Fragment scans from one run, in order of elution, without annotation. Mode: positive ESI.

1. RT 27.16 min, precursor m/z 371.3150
mz        intensity
110.854   15
128.919   59
146.906   58
240.084   9
240.974   31
258.990   100
265.093   4
303.114   6
309.198   6
311.201   5
327.278   5
328.342   4
329.120   12
329.878   8
353.104   12
353.968   8
354.811   4
357.016   5

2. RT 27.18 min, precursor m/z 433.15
mz        intensity
247.061   10
263.986   14
277.907   8
285.179   8
327.372   8
329.084   8
330.023   9
351.274   8
387.296   16
388.049   8
391.219   100
392.152   29
396.887   14
403.350   9
408.999   36
409.668   10
414.321   99
415.200   76

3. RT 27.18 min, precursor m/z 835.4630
mz        intensity
399.459   8
505.782   11
539.507   6
553.371   5
562.340   5
599.511   6
607.217   12
609.435   100
638.321   5
677.351   6
689.758   6
693.245   7
715.594   30
766.657   5
775.490   47
777.544   12
799.468   8
803.318   9

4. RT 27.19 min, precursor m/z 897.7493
mz        intensity
319.229   7
448.051   5
499.168   8
531.885   4
587.825   6
599.775   4
613.426   21
614.506   12
615.492   29
616.668   4
627.794   5
641.576   100
642.440   6
741.433   5
817.571   4
830.546   9
840.885   5
880.529   14

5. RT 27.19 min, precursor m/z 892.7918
mz        intensity
297.961   18
457.220   13
466.327   34
519.169   73
551.369   21
567.333   34
593.830   35
630.452   28
676.099   45
708.876   22
718.512   27
723.506   35
738.357   15
755.299   16
793.453   20
830.182   30
832.477   100
874.405   92

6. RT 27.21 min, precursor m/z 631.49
mz        intensity
319.350   100
320.321   9
344.257   7
375.258   37
376.300   20
453.411   11
461.565   8
504.204   9
507.116   8
537.280   8
550.468   15
555.074   13
569.123   14
572.371   7
573.202   10
587.309   7
597.448   7
614.356   18

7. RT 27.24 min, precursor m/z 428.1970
mz        intensity
269.174   16
270.097   6
287.863   5
301.258   15
302.178   10
311.177   5
312.135   9
315.171   14
316.301   5
338.342   3
346.430   6
368.987   6
371.109   3
385.335   6
386.334   7
387.311   8
409.286   11
411.159   100

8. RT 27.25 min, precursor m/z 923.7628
mz        intensity
319.280   15
321.340   6
340.841   4
577.599   4
605.591   4
639.574   65
640.558   7
641.470   100
647.196   4
653.616   4
670.153   7
679.471   4
710.367   8
763.699   12
786.484   8
864.496   70
893.851   10
906.743   7

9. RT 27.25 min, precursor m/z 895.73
mz        intensity
417.178   6
501.335   7
715.474   9
758.999   6
767.197   6
775.539   10
789.488   23
827.079   6
835.676   100
839.332   18
851.434   12
876.556   8
877.201   12

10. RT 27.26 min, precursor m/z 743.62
mz        intensity
532.500   30
535.725   29
552.585   22
561.288   35
566.259   28
585.026   24
606.955   32
607.844   23
624.841   23
661.348   22
674.919   84
675.729   33
683.138   100
685.857   31
697.490   32
699.652   36
724.861   86
725.569   49

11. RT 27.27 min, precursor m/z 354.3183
mz        intensity
128.870   3
218.903   6
226.844   4
266.822   2
295.115   4
295.950   6
298.774   2
299.901   2
309.345   3
313.281   81
314.147   100
331.081   23
331.991   32
337.080   9

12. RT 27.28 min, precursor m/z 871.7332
mz        intensity
567.341   23
583.204   23
588.334   23
593.414   23
607.201   30
613.689   43
614.450   55
616.985   29
639.423   52
727.014   25
731.687   45
735.602   39
744.172   33
803.259   26
811.422   83
824.831   100
825.348   27
853.661   25

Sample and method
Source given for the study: sea water
Mass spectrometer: TSQ Vantage (Thermo Scientific)
Method: reverse phase LC, TSQ Vantage SRM, ESI
Material: surface seawater
Setting: coastal bay, surface water
Title: MetaboLights MTBLS293 - GNPS Metabolites from surface seawater collected in Narragansett Bay
Accession: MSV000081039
